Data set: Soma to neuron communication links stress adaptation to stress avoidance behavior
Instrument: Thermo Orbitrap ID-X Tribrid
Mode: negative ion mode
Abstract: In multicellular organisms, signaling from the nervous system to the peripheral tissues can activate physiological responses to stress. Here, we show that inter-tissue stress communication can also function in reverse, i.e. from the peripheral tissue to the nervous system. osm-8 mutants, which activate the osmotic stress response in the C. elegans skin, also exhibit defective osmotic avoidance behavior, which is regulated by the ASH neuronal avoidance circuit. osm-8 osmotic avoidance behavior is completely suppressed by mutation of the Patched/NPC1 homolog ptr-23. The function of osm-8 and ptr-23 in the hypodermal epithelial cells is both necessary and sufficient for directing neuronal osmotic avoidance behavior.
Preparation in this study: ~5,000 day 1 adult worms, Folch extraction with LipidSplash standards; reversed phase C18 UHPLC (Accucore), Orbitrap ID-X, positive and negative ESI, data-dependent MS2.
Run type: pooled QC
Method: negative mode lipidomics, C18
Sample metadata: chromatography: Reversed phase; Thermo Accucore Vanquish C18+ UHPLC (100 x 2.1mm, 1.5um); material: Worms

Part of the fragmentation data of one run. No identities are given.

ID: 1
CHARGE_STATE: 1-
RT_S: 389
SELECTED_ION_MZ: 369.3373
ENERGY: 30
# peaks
59.0139=134
99.0085=134
357.2285=75
369.3417=999

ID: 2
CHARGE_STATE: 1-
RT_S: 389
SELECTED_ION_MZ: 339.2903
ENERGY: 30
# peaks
104.0853=85
339.2876=999

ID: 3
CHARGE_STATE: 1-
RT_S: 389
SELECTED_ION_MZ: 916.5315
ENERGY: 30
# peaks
130.0493=123
141.0172=999
199.1815=97
234.7915=117
461.0676=106
484.0268=132
817.9054=134

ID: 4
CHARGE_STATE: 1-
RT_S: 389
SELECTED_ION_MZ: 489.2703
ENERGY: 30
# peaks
55.0416=370
59.0139=999
87.0086=459
114.8408=309
117.0188=354
182.2082=309
237.8205=327
378.8428=325
387.8217=320
443.1446=360

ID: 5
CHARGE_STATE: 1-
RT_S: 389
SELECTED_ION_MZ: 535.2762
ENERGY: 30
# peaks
59.0139=740
74.1059=473
75.0405=490
97.0658=631
140.9373=440
339.3293=999
354.8665=554

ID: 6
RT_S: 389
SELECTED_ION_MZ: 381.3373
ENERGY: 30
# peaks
59.0135=122
72.3010=141
121.0310=163
167.3091=132
381.3414=999

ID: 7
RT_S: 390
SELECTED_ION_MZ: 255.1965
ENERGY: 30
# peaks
87.0086=52
255.1975=999

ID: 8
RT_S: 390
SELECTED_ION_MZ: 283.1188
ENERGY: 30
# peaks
282.2505=9
283.1978=9
283.2644=999
283.3293=6
283.3467=7

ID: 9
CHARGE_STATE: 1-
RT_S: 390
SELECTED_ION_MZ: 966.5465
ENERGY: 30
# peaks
141.0169=999
301.2181=57

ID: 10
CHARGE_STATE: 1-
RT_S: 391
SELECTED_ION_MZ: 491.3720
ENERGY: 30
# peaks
53.9774=374
59.0138=861
187.1912=325
409.3696=999

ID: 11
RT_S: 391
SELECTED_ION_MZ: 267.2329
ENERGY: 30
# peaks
70.0241=43
267.2332=999

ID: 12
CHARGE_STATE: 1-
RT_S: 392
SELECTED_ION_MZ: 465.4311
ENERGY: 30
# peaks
59.0140=260
61.7635=62
97.0731=72
465.4344=999

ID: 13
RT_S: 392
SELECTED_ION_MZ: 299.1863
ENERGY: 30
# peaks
59.0139=846
70.9969=249
87.0088=632
149.9233=312
285.3102=359
299.1897=999

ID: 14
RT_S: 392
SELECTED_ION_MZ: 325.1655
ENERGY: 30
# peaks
236.1820=999

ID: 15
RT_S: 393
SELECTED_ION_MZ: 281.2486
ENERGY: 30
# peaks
237.1859=5
281.2488=999

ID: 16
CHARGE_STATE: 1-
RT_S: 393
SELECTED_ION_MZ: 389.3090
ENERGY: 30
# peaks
59.0138=999
73.0295=54
217.4729=53
269.4523=51
292.5564=48

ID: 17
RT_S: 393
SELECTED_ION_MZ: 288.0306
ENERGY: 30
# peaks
59.0139=999
185.9631=73
203.9725=106
227.9722=136

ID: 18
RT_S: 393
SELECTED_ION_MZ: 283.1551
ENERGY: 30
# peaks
283.1971=13
283.2644=999
283.3469=8

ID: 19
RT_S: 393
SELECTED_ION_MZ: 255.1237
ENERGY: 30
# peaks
50.9836=999

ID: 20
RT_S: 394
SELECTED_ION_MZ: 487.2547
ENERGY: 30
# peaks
59.0139=999
62.6452=298
88.2486=249
101.5046=269
101.5606=300
114.1426=265
211.9759=236
337.5285=249

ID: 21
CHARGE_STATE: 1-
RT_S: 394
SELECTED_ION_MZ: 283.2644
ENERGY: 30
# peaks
283.1971=11
283.2643=999
283.3299=7
283.3460=7

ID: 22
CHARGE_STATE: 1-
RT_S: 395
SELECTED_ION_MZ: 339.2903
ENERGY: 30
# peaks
59.0136=79
156.1052=68
339.2874=999

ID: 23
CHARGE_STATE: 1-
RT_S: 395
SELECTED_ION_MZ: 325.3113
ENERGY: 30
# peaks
76.0153=73
142.1392=85
281.2141=130
281.2497=134
325.3136=999

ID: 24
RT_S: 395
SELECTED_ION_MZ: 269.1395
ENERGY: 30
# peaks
203.1795=999

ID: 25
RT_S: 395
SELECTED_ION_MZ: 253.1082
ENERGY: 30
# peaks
75.8748=104
94.1233=117
209.1548=999
214.8429=98

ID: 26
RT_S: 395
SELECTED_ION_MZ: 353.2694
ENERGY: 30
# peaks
52.0641=645
100.0231=636
353.2666=999

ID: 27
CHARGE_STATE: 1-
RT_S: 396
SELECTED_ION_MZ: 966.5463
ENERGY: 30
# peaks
141.0169=999
301.2193=96
703.7766=45

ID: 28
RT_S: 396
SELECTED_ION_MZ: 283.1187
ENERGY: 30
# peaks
282.2517=12
283.1557=6
283.1984=9
283.2643=999
283.3467=8

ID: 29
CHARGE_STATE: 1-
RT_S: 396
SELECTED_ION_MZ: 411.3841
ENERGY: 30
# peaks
59.0137=339
66.6366=241
77.3543=206
91.2080=202
238.9733=242
411.3818=999

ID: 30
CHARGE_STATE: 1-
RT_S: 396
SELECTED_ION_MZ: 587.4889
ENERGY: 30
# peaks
73.1549=814
96.1497=999
430.0507=972
454.5190=957

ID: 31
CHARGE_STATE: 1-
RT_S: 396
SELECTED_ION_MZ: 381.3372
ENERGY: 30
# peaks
110.8725=95
226.0831=107
242.0265=87
381.3404=999

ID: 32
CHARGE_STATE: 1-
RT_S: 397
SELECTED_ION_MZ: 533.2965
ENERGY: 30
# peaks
57.6080=462
59.0138=999
78.5850=458
97.0661=409
103.4286=513
112.2231=449
310.5595=458
443.9747=465

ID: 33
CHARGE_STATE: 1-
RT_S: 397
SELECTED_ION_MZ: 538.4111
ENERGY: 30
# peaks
99.0087=999

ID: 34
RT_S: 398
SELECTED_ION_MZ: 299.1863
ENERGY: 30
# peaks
59.0139=729
87.0091=465
142.1501=268
281.1758=385
299.1887=999

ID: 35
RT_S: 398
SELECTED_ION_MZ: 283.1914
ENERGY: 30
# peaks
283.1971=11
283.2644=999
283.3466=8

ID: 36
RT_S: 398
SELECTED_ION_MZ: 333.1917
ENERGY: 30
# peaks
59.0139=999
64.9504=255
87.0089=493
273.1325=351

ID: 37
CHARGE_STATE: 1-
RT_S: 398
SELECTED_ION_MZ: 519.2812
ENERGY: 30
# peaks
59.0139=999
72.9235=338
85.1037=283
97.0662=426
99.0454=533
104.0993=280
159.0841=426

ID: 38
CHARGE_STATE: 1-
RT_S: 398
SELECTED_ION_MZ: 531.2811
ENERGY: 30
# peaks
59.0139=999
104.9627=343
127.0780=380
174.9719=408
369.9813=375

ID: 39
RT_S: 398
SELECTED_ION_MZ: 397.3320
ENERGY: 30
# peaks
51.1491=439
54.2772=469
55.3258=380
59.0139=508
68.2091=450
87.0087=528
397.3368=999

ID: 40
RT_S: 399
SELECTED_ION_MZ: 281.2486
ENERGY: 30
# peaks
237.1863=6
281.2487=999

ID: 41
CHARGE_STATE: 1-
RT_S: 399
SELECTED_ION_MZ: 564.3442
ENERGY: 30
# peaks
62.7055=55
150.0545=8
564.3447=999

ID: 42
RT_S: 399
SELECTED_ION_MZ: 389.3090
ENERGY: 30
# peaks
59.0138=999
87.0082=64
103.9397=51
211.2118=55

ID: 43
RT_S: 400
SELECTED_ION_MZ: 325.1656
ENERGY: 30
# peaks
108.9004=999

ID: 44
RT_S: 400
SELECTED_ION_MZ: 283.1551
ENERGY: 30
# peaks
283.1974=12
283.2643=999

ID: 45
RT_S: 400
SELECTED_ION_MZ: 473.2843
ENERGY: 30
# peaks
59.0139=361
143.0717=101
271.0423=64
469.4384=68
473.2831=999

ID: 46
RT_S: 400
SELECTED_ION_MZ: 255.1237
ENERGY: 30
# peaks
255.0881=7
255.1626=9
255.1973=114
255.2326=999
255.2596=17

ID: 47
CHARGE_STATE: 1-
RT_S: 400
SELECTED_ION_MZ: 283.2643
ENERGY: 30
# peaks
283.1975=12
283.2643=999
283.3300=5
283.3464=7

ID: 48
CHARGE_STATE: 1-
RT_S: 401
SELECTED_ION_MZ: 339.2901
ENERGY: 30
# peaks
55.0293=91
74.9541=81
95.1273=99
109.1369=112
191.1073=86
224.7739=91
339.2865=999

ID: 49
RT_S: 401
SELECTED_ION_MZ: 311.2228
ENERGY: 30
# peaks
223.2069=410
311.2230=999

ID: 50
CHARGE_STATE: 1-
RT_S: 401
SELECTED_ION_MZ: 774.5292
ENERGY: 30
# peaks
171.1029=568
281.2495=999
291.1968=459
295.2289=850
309.2097=441
311.2215=250
334.3432=286

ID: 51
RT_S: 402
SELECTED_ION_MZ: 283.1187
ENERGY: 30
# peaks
282.2530=17
283.1560=7
283.1971=11
283.2644=999

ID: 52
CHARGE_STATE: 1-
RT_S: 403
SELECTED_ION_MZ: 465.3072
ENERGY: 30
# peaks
59.0139=999
141.1274=358
287.2769=335
380.8850=327

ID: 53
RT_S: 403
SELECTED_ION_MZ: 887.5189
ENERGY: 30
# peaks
257.2268=200
258.2306=166
301.2177=910
302.2209=999
303.2233=590
304.2295=190
411.7873=138
813.5272=179

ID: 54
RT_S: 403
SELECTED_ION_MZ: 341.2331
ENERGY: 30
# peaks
59.0139=213
87.0090=280
206.9339=215
281.0876=257
341.2301=999

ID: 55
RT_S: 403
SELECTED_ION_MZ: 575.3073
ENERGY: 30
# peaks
68.0855=859
87.0088=894
104.0611=844
131.9841=952
459.0821=999

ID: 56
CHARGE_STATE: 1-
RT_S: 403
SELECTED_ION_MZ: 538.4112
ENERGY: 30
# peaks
99.0087=999

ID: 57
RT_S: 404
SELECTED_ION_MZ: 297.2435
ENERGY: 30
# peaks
67.0245=43
297.2436=999

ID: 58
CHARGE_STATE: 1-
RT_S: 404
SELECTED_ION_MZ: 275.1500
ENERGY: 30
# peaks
59.0138=730
113.0625=246
143.0721=610
152.1844=269
275.1520=999

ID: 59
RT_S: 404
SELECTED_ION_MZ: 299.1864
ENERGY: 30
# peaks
50.9667=352
59.0140=908
87.0092=653
140.0077=329
143.0717=372
217.0030=680
299.1892=999

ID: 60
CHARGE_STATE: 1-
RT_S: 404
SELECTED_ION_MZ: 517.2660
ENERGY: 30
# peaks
91.0224=49
159.0848=999
160.0866=261
